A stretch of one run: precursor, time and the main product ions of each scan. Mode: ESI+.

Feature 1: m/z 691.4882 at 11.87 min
691.489=10000
687.513=442
688.513=326
688.646=326
365.249=298
226.862=265
688.035=261
689.537=256
233.113=247
410.376=237

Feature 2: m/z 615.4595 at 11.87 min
615.458=10000
613.454=767
379.907=684
278.216=456
158.954=410
164.104=387
520.697=357
175.955=349
584.870=349
309.200=342

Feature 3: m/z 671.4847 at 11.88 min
671.485=10000
669.419=1377
668.478=1226
669.510=1189
283.273=1019
667.780=925
158.966=849
311.296=849
387.243=849
565.382=830

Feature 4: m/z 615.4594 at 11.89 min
615.456=10000
503.326=126
613.490=116
544.346=113
549.917=110
381.253=99
452.190=97
504.339=97
264.196=96
172.113=91

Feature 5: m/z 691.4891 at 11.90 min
691.488=10000
687.504=1530
687.435=1469
688.447=1089
689.482=1077
485.342=698
579.371=698
221.172=661
507.342=637
650.450=637

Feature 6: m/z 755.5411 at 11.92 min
755.547=10000
685.436=3557
686.436=1855
226.950=1547
751.512=1100
550.903=1014
711.386=980
335.219=945
620.422=945
341.218=928

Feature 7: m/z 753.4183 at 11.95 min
685.434=10000
686.439=7651
709.367=2142
750.524=1992
753.421=1710
751.512=1616
710.369=1578
687.438=1296
654.305=1260
711.390=1165

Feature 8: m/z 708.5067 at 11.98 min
552.330=10000
705.612=9595
706.476=8784
495.277=8647
706.548=8647
705.452=8379
439.201=8242
608.386=7974
663.440=7974
664.460=7295

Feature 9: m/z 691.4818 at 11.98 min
687.440=10000
688.443=5239
691.480=2220
689.525=2061
689.451=1960
392.329=1020
607.369=1020
468.372=1000
164.926=940
515.431=940

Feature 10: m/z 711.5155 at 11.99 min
711.513=10000
495.272=688
289.939=523
494.786=420
695.477=413
709.520=406
708.499=392
346.270=378
284.837=351
579.859=351

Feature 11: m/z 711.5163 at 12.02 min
711.514=10000
431.265=725
496.250=582
389.250=544
157.127=506
227.141=506
175.144=496
473.381=496
352.901=487
123.044=477

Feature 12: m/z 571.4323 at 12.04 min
571.431=10000
530.524=779
569.438=746
289.214=671
568.882=638
569.472=638
324.890=627
530.324=617
503.595=574
389.160=541

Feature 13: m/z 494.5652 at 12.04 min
494.567=10000
120.123=1185
226.950=1031
242.283=892
163.118=831
363.721=831
362.935=815
492.566=754
435.255=739
491.348=692

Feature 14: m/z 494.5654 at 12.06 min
494.567=10000
242.288=944
226.951=877
131.088=540
270.312=497
460.286=481
243.292=455
164.874=447
428.889=447
271.318=439

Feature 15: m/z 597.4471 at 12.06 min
597.446=10000
362.926=1492
595.370=1075
594.596=1035
485.311=833
244.221=766
515.437=699
480.019=685
459.402=659
533.444=659

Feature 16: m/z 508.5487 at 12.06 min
508.547=10000
270.312=1565
256.267=971
158.961=953
441.180=917
284.311=881
324.327=881
115.034=863
438.525=863
452.399=845

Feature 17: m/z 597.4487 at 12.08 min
597.451=10000
226.952=452
474.764=239
158.969=235
120.986=230
312.330=230
334.238=230
366.944=226
529.285=226
560.780=226

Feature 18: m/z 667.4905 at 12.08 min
667.492=10000
226.952=440
269.258=357
158.963=324
447.921=287
665.566=282
555.367=278
362.935=270
597.456=237
330.280=233

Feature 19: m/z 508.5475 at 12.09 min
508.546=10000
256.266=2129
439.154=1309
284.290=1151
506.559=1136
226.959=947
299.314=899
437.257=867
506.836=820
505.448=804

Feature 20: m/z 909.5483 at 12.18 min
631.249=10000
909.546=7563
632.257=6162
581.220=4858
907.643=4280
226.950=4077
905.557=3081
537.227=2773
587.261=2571
362.925=2261

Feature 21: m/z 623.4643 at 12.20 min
623.463=10000
621.443=1256
226.950=1014
71.097=761
311.288=761
311.345=724
491.237=652
239.904=604
216.940=592
301.199=592

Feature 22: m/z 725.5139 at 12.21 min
725.517=10000
686.431=8018
685.430=7427
497.295=1753
687.427=1407
226.937=905
519.584=848
441.246=833
469.284=819
236.155=804

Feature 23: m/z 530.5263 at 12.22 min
530.526=10000
226.948=1144
158.964=1002
528.357=613
159.969=543
362.935=543
297.826=519
312.934=495
518.350=483
391.164=460

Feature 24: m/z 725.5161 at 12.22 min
685.436=10000
725.510=8306
686.433=5024
687.447=2382
497.308=1954
469.270=1588
285.242=1191
447.303=1099
722.499=1023
243.940=901

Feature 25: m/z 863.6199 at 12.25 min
863.615=10000
861.630=2089
725.507=1595
362.935=1398
583.243=1266
859.681=1020
726.486=1003
609.309=888
447.901=872
597.459=855

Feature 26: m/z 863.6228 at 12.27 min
863.625=10000
294.946=1084
583.236=1016
861.484=947
226.951=762
362.913=654
861.530=635
205.130=615
860.604=537
390.846=527

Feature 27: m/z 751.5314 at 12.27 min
751.530=10000
497.310=2773
495.289=1860
710.390=1372
711.379=1356
226.957=1250
498.322=1174
681.441=1158
709.369=1158
749.528=1143

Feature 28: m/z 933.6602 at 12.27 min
933.664=10000
931.725=1133
931.610=597
629.479=580
364.271=553
734.989=544
861.504=544
341.206=509
881.515=492
249.106=457

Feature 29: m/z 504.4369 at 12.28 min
504.434=10000
256.267=2666
501.340=2310
284.293=1833
226.951=1643
282.288=1262
482.311=1238
465.758=1166
232.068=1143
340.362=1143

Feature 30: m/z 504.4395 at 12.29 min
504.438=10000
256.260=3430
501.339=2996
252.882=2705
435.949=2561
417.959=2463
320.293=2416
193.043=2367
183.119=2125
216.920=2125

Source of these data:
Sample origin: Cyanobacteria
Instrument: maXis
Study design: A collection of cyanobacterial samples (plate 31) analysed by LC-MS/MS on a maXis instrument for GNPS molecular networking. Runs are fractions or extracts of different cyanobacterial strains, with no designed comparison between conditions.
Method: maXis instrument
Data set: Cyanobacterial collection Plate31
